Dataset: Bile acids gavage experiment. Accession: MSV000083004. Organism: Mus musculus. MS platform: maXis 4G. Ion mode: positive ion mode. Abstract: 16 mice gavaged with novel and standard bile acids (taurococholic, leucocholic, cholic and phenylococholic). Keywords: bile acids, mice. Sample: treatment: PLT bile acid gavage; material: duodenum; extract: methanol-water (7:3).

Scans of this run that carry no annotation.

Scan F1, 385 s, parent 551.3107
**top** 104.111
**high** 184.075
**mid** 240.103 313.269 483.242 502.324 503.329 507.241 526.325 551.306

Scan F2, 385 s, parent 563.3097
**top** 104.111 507.247
**mid** 86.101 146.985 184.075 473.197 508.244 520.336 563.317
**low** 337.271

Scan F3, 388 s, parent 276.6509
**top** 184.073
**high** 216.975
**mid** 104.111 112.996 149.014 190.964 198.964 228.981 232.968 240.096

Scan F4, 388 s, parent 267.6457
**top** 184.075
**high** 104.112 125.004
**mid** 98.990 131.005 181.027 190.966 198.969 216.982 240.101

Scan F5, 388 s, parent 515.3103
**top** 459.246
**high** 146.984 313.272
**mid** 104.111 184.074 240.099 314.275 460.249 515.313
**low** 359.180

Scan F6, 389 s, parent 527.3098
**top** 104.111 184.076
**high** 240.104 313.275 337.276
**mid** 385.275 469.272 471.253 483.253 518.325

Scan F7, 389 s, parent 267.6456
**top** 184.075
**high** 125.005 216.979
**mid** 104.112 181.026 185.077 190.964 198.966 228.978 240.097

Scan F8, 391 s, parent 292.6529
**top** 184.074 190.964
**high** 172.954 216.977
**mid** 125.002 136.932 154.944 210.969 228.975 246.989

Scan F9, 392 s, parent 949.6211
**top** 184.075 496.338
**high** 497.341
**mid** 185.077 313.274 454.292 476.275 498.256
**low** 436.284 518.315

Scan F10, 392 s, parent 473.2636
**top** 433.230
**high** 313.273
**mid** 415.219 434.234 449.195 467.206
**low** 195.004 308.943 314.274 450.200

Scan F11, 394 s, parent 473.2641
**top** 433.230
**mid** 164.011 313.271 415.226
**low** 120.970 195.001 335.251 353.265 434.238 467.207

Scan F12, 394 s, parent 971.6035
**top** 518.319
**high** 496.337 519.322
**mid** 104.111 184.075 459.245 497.341 520.332

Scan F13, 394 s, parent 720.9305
**top** 496.337
**high** 184.077 497.339
**mid** 104.108 415.232 478.320 498.351 518.333
**low** 454.307 500.400

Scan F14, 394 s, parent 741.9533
**top** 496.337
**high** 497.339
**mid** 104.110 184.075 498.345 518.318
**low** 478.326 519.322

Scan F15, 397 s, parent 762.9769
**top** 104.111 518.318 762.978
**high** 515.311
**mid** 459.245 496.336 515.813 516.315 519.322
**low** 105.115

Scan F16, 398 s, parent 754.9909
**top** 496.337 518.319
**high** 497.341
**mid** 104.111 184.074 459.243 519.323 522.352
**low** 478.328 498.342

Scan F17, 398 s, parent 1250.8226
**top** 496.337
**high** 104.112 497.336 991.679
**mid** 496.285 518.315 519.320 522.355 992.665 1017.690

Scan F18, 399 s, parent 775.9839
**top** 104.111 496.340 518.321
**high** 519.326 544.331
**mid** 105.112 184.074 497.337 522.355 528.318

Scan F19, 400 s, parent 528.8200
**top** 104.111
**high** 184.073 240.099 337.274 339.288
**mid** 195.004 459.247 478.324 485.261 496.334

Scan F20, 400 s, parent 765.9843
**top** 518.317
**high** 104.111 496.337
**mid** 184.074 459.249 497.340 519.320 520.328 522.350
**low** 763.475

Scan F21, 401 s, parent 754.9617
**top** 496.336
**high** 518.318
**mid** 104.111 184.072 339.285 497.340 498.338 519.324
**low** 459.246 480.306

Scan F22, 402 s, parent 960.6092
**top** 480.306
**high** 339.287 481.310 522.352
**mid** 184.075 340.291 462.296 496.338 523.357
**low** 482.311

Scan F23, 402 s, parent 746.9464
**top** 496.339
**high** 184.073 497.338 518.319
**mid** 104.110 480.316 498.339 519.321 522.350 544.331

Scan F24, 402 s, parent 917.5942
**top** 480.306
**high** 339.287 438.294 481.310
**mid** 340.290 439.299 462.295 463.296
**low** 419.253 482.361

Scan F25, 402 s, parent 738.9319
**top** 522.352
**high** 523.359
**mid** 104.111 184.075 339.287 438.296 480.305 496.343 518.317 544.343

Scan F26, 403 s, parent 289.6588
**top** 184.075
**high** 104.111 216.979 255.998
**mid** 125.002 131.003 185.083 198.972 214.938 228.977

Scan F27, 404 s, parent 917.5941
**top** 438.295 480.307
**high** 339.288
**mid** 104.109 439.296 462.297 481.306 482.363 522.354 544.336

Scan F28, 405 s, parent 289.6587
**top** 184.074
**high** 104.111
**mid** 125.004 149.017 198.964 214.942 216.979 228.978 240.100 256.002

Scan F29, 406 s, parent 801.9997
**top** 104.111 544.334
**high** 502.321 522.354
**mid** 503.331 504.333 518.314 523.353 545.338 802.004

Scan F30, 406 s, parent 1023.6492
**top** 544.334
**high** 104.110 522.352 545.337
**mid** 480.343 496.340 497.340 502.324 518.324 523.356

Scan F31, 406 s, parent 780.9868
**top** 522.354 544.335
**high** 104.111 518.320 523.354
**mid** 184.074 485.256 496.336 502.326 545.340

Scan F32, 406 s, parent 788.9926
**top** 104.110 544.334
**high** 184.075 518.318 522.352 545.335
**mid** 485.264 519.323 523.353 786.607

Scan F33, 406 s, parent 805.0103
**top** 544.336
**high** 104.110 522.356
**mid** 184.074 481.351 485.267 502.329 507.262 518.312 545.342

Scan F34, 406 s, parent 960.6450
**top** 522.353
**high** 480.303 480.340 523.353
**mid** 104.111 184.073 481.308 481.346 524.358 544.336

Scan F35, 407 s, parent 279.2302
**top** 190.964
**high** 104.111 136.934 172.953 184.074 216.979
**mid** 118.924 125.003 154.946 198.968

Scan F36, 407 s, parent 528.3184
**top** 104.111
**high** 184.075
**mid** 340.287 389.305 473.262 475.213 478.330 485.266 504.348 528.323

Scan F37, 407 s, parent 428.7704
**top** 184.076
**high** 104.112 240.100 339.222
**mid** 185.078 216.977 254.991 279.227 335.193 353.198

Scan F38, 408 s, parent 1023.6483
**top** 522.353 544.336
**high** 104.111 496.342 518.319 545.340
**mid** 184.076 485.260 497.349 523.354

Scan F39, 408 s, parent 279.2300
**top** 184.073 190.964
**high** 104.111 136.934 154.942 172.953 216.978
**mid** 118.923 162.952 198.968

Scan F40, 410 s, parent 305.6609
**top** 184.073
**high** 190.964 228.978
**mid** 86.101 104.112 131.001 172.954 216.976 230.986 246.991

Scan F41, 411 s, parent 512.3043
**top** 184.075
**high** 104.111 510.353
**mid** 185.077 327.286 337.272 459.217
**low** 460.218 475.212 509.374

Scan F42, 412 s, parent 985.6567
**top** 522.352
**high** 523.357
**mid** 184.076 464.308 496.340 518.319 519.320 520.336 524.361 544.336

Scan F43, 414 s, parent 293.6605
**top** 184.074
**high** 216.981
**mid** 104.108 112.995 125.003 131.008 149.015 190.963 210.970 228.980

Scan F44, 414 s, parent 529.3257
**top** 104.112 473.262
**mid** 146.984 184.074 195.007 198.974 437.207 469.269 470.272 471.279

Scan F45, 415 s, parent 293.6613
**top** 104.112 184.074
**high** 216.978 228.977
**mid** 86.101 125.002 149.015 190.965 198.972 240.097

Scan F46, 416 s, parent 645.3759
**top** 341.303
**high** 188.094
**mid** 122.067 140.073 152.073 220.037 294.072 342.308 542.320 560.333

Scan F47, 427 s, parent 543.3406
**top** 487.279
**high** 146.984 341.304
**mid** 104.112 184.076 240.099 485.260 486.261 488.283
**low** 541.331

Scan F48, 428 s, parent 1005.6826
**top** 482.324 524.370
**high** 184.074 525.373
**mid** 341.305 464.311 483.324 522.355 523.358 526.285

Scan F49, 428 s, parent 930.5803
**top** 341.303 482.321
**high** 464.312
**mid** 184.073 216.065 342.306 421.270 465.312 483.329 484.327

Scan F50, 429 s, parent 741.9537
**top** 482.321
**high** 341.302 483.327
**mid** 342.306 464.313 504.300
**low** 216.063 421.270 465.314 484.332

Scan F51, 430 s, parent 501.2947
**top** 461.259
**mid** 341.302 443.247 462.269 477.224
**low** 195.002 342.303 495.234

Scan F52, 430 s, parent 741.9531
**top** 341.302 482.321
**high** 464.307
**mid** 216.062 310.305 342.310 465.310 483.325 504.303
**low** 484.328

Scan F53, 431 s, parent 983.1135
**top** 504.303
**high** 482.320
**mid** 464.311 483.325 505.308
**low** 341.300 484.330 496.337 497.343 546.354

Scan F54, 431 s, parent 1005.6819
**top** 524.368
**high** 525.371
**mid** 482.321
**low** 104.112 184.074 341.304 464.311 483.325 526.374

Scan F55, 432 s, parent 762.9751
**top** 524.372
**high** 184.073
**mid** 104.111 185.081 482.332 506.355 525.366 546.357 547.351 760.576

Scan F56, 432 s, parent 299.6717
**top** 184.073
**high** 104.110 112.993 190.964 216.980 228.978
**mid** 131.005 136.936 149.016 246.991

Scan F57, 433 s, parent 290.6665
**top** 184.074
**high** 104.111 149.018 216.974
**mid** 112.998 131.005 167.020 185.080 190.960 228.977

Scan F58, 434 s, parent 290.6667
**top** 184.075
**high** 228.976
**mid** 104.113 131.000 185.077 190.965 192.955 210.970 216.981 258.037

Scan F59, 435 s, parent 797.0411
**top** 524.370 546.350
**high** 104.111 547.353
**mid** 184.076 487.282 525.370 548.365
**low** 488.283 546.291

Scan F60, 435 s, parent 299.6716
**top** 184.074
**high** 104.111 190.963 216.977 228.978
**mid** 125.006 131.006 136.937 149.014 154.940

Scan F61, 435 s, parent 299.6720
**top** 184.075
**high** 104.111 172.956 190.966 216.978 228.977
**mid** 112.995 149.015 198.970 240.095

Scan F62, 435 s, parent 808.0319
**top** 524.367 546.352
**high** 104.111 547.354
**mid** 184.073 487.282 525.374 526.374 548.356
**low** 806.034

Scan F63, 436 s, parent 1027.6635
**top** 524.366 546.351
**high** 547.357
**mid** 104.110 184.076 504.308 506.355 525.372 548.286 548.326

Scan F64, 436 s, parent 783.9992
**top** 184.075 524.369
**high** 525.374 546.348
**mid** 104.111 508.325 518.317 522.372 526.376 547.359

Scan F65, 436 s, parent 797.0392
**top** 524.373 546.349
**high** 104.111 525.373 547.357
**mid** 184.073 487.277 518.310 526.374 564.290

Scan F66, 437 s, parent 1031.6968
**top** 524.364 546.350
**high** 525.379
**mid** 104.110 184.070 504.304 505.309 508.341 547.356 548.295

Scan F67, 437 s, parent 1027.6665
**top** 546.352
**high** 524.366 547.352
**mid** 104.112 487.268 488.283 504.302 525.370 548.294
**low** 518.315

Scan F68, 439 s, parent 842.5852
**top** 546.352
**high** 104.111 487.280 547.354
**mid** 184.076 206.056 208.004 341.300 485.275 488.287

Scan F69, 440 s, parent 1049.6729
**top** 524.368
**high** 525.370 526.310
**mid** 104.110 341.304 421.271 508.303 526.376 527.311 546.356

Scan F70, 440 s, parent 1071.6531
**top** 546.351
**high** 524.368 547.356 548.294 550.384
**mid** 104.111 466.326 525.368 549.298 551.383

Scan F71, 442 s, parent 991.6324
**top** 466.326 524.368
**high** 467.329
**mid** 104.109 184.074 341.300 525.369 526.312 527.308 546.354

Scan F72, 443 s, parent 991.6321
**top** 466.328
**high** 524.370
**mid** 104.110 155.012 184.074 341.305 467.327 525.375 526.303 546.343

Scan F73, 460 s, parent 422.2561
**top** 169.031 313.266 367.191
**high** 85.034 131.089 143.071 145.106 175.146 183.044 343.191

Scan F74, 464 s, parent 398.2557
**top** 95.091 119.090 149.012 343.194
**high** 91.059 133.106 145.105 209.119 269.224 361.203

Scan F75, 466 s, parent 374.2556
**top** 337.203
**high** 131.005 149.015 167.024 245.225 263.235 319.194 337.272
**mid** 95.090 223.050

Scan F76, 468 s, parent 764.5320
**top** 184.073
**high** 398.258
**mid** 315.009 381.244 382.239 386.258 401.265 760.571 761.576 762.593

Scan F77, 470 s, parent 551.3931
**top** 374.255
**high** 184.075 337.205 374.755
**mid** 197.119 263.237 337.269 341.303 393.229 461.264

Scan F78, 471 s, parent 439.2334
**top** 337.205
**high** 319.194
**mid** 313.276 320.194 338.205 355.216
**low** 98.987 99.044 195.095 237.109

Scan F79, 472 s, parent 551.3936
**top** 337.204 374.257
**high** 184.074 197.121 374.756 393.229
**mid** 149.016 243.144 263.237 548.290

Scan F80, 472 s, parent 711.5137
**top** 357.239
**mid** 358.242 377.265
**low** 245.224 359.249 378.268

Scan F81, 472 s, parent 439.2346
**top** 337.203
**high** 319.189
**mid** 98.988 155.012 183.046 207.100 313.273 338.201 355.215
**low** 169.039

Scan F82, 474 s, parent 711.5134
**top** 357.238
**mid** 358.242 377.264 401.265
**low** 123.049 237.115 332.218 359.246 379.271 402.263

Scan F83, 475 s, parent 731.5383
**top** 377.264
**high** 184.075 378.268
**low** 379.267 453.233

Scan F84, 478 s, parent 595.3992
**top** 317.176 335.190
**mid** 95.093 123.064 199.020 220.034 228.169 318.178 336.192 377.267

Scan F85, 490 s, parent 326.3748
**top** 186.222 326.375
**high** 117.072 119.088 131.087 133.102 145.104
**mid** 105.074 107.088 159.118

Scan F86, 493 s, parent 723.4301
**top** 184.074 373.211
**high** 394.290
**mid** 169.030 315.163 353.275 367.190 374.213 395.198 395.293

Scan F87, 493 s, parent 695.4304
**top** 367.192
**high** 363.284
**mid** 151.117 311.139 313.282 364.290 368.198
**low** 331.218 385.203 389.239

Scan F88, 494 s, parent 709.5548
**top** 353.265 379.280
**mid** 354.268 377.266 380.283
**low** 351.230 355.272 381.290

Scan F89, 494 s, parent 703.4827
**top** 373.208
**high** 184.076 374.214
**mid** 349.219 376.232 379.282
**low** 333.247 351.227 369.227 374.260

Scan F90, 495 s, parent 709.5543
**top** 353.265 379.280
**mid** 349.209 350.214 354.268 380.282
**low** 184.078 351.226 381.286

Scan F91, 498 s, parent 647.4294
**top** 343.193
**high** 361.202
**mid** 295.161 344.195 345.195 363.214
**low** 213.112 351.212 357.151 362.195

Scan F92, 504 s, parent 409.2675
**top** 113.003
**high** 169.027
**mid** 95.090 139.020 180.989 295.099 319.190 337.203 349.188

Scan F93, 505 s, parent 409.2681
**top** 113.003
**mid** 109.105 115.009 165.052 169.031 170.036 293.135 295.138 320.224 337.206

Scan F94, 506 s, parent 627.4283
**top** 325.208
**high** 326.212 349.207
**mid** 109.107 113.072 131.107 195.098 307.147 323.142 350.205

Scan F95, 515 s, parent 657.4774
**top** 351.228
**high** 352.225
**mid** 165.046 213.115 248.135 256.124 349.205 352.935 375.234 377.154

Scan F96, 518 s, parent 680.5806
**top** 364.278
**high** 365.284
**mid** 226.954 311.142 335.246 339.290 340.289 351.221 363.250 367.162

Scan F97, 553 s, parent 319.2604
**top** 105.074 121.105 133.104
**high** 91.060 93.075 95.090 107.090 119.089 131.089 147.120

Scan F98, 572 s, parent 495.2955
**top** 495.294
**mid** 124.933 158.967 184.072 226.951
**low** 90.980 242.909 319.214

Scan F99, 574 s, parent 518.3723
**top** 361.191
**high** 417.254
**mid** 135.006 249.069 305.127 362.198 418.250 473.313
**low** 184.076 247.020

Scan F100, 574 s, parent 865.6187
**top** 393.297 495.295
**high** 394.298 496.305
**mid** 119.097 184.078 393.219 395.214 497.302 865.629
